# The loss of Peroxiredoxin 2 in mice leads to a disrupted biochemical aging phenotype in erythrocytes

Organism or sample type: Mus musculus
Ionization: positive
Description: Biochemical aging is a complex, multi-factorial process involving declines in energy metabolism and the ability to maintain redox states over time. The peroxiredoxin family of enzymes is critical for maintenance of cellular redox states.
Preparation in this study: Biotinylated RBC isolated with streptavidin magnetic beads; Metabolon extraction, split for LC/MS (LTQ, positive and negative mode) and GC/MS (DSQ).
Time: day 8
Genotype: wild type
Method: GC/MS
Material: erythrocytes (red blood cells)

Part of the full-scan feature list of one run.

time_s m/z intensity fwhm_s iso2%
1053 223.1 6.3e4 2 -
1054 205.7 1.8e5 2 -
1054 250.1 6.0e4 1 -
1054 222.1 6.0e4 5 -
1054 354.4 8.0e4 2 -
1054 356.6 6.6e4 2 -
1055 190.3 8.6e4 3 -
1055 205.2 2.0e5 8 -
1055 135.3 1.0e5 1 -
1055 211.1 5.9e4 3 -
1055 355.1 2.0e5 3 -
1055 326.1 9.1e4 2 -
1055 328.1 7.1e4 4 -
1055 220.3 6.6e4 2 -
1056 95.5 1.4e5 2 -
1056 195.1 6.8e4 1 -
1056 163.1 6.7e4 5 -
1057 210.0 7.9e4 5 -
1057 94.9 6.4e4 1 -
1057 251.0 9.3e4 1 -
1057 145.3 8.7e4 2 -
1057 253.1 6.8e4 3 -
1057 162.6 6.8e4 3 -
1058 176.9 1.1e5 3 -
1058 430.1 8.6e4 4 -
1058 197.0 6.1e4 1 -
1058 149.1 9.0e4 4 -
1058 133.0 2.2e5 4 -
1058 401.2 9.6e4 1 -
1058 205.9 2.0e5 4 -
1058 431.2 8.2e4 3 -
1059 71.8 7.8e4 3 -
1059 283.1 2.1e5 18 -
1059 324.1 6.2e4 2 -
1059 416.2 1.1e5 2 -
1059 326.1 7.8e4 2 -
1060 279.7 8.4e4 3 -
1060 329.1 6.6e4 2 -
1060 57.1 6.5e4 2 -
1060 163.1 6.6e4 4 -
1060 81.1 6.5e4 2 -
1060 78.0 6.3e4 3 -
1061 205.6 1.6e5 2 -
1061 149.5 6.9e4 2 -
1061 475.1 6.0e4 1 -
1061 210.1 1.0e5 2 -
1061 134.2 7.5e4 4 -
1061 219.1 6.3e4 2 -
1062 327.1 2.0e5 2 -
1062 340.3 9.6e4 2 -
1062 162.2 6.3e4 1 -
1062 355.2 1.6e5 3 -
1062 239.1 6.4e4 1 -
1062 204.8 1.4e5 2 -
1062 95.3 8.0e4 2 -
1062 222.2 7.1e4 3 -
1062 103.0 6.6e4 3 -
1062 284.2 6.4e4 4 -
1062 280.5 1.7e5 3 -
1062 103.2 6.8e4 2 -
1062 66.1 6.5e4 1 -
1063 132.6 1.4e5 2 -
1063 415.1 1.2e5 3 -
1063 431.1 1.0e5 1 -
1063 77.0 9.2e4 3 -
1063 211.0 6.4e4 2 -
1063 210.3 7.7e4 2 -
1063 339.6 7.0e4 4 -
1063 194.3 6.6e4 2 -
1064 251.0 1.1e5 6 -
1064 429.4 1.0e5 1 -
1064 328.1 7.2e4 5 -
1064 339.1 7.0e4 2 -
1064 204.8 1.3e5 1 -
1064 97.1 6.2e4 2 -
1064 429.1 1.7e5 6 -
1064 249.1 1.0e5 2 -
1064 195.1 8.0e4 2 -
1064 220.7 1.2e5 2 -
1065 131.1 9.1e4 3 -
1065 146.0 7.2e4 1 -
1065 237.0 7.8e4 1 -
1065 355.5 7.7e4 2 -
1065 132.1 6.7e4 2 -
1065 115.0 6.3e4 5 -
1065 266.2 6.0e4 2 -
1065 279.6 7.6e4 5 -
1065 145.4 6.2e4 1 -
1066 96.9 1.2e5 1 -
1066 429.9 6.0e4 1 -
1066 415.2 1.1e5 2 -
1066 357.3 8.5e4 2 -
1066 95.2 8.0e4 2 -
1066 264.7 7.1e4 2 -
1066 210.1 6.7e4 2 -
1066 88.9 6.0e4 2 -
1066 95.7 1.8e5 5 -
1067 280.6 2.8e5 1 -
1067 81.1 6.7e4 1 -
1067 205.2 2.1e5 3 -
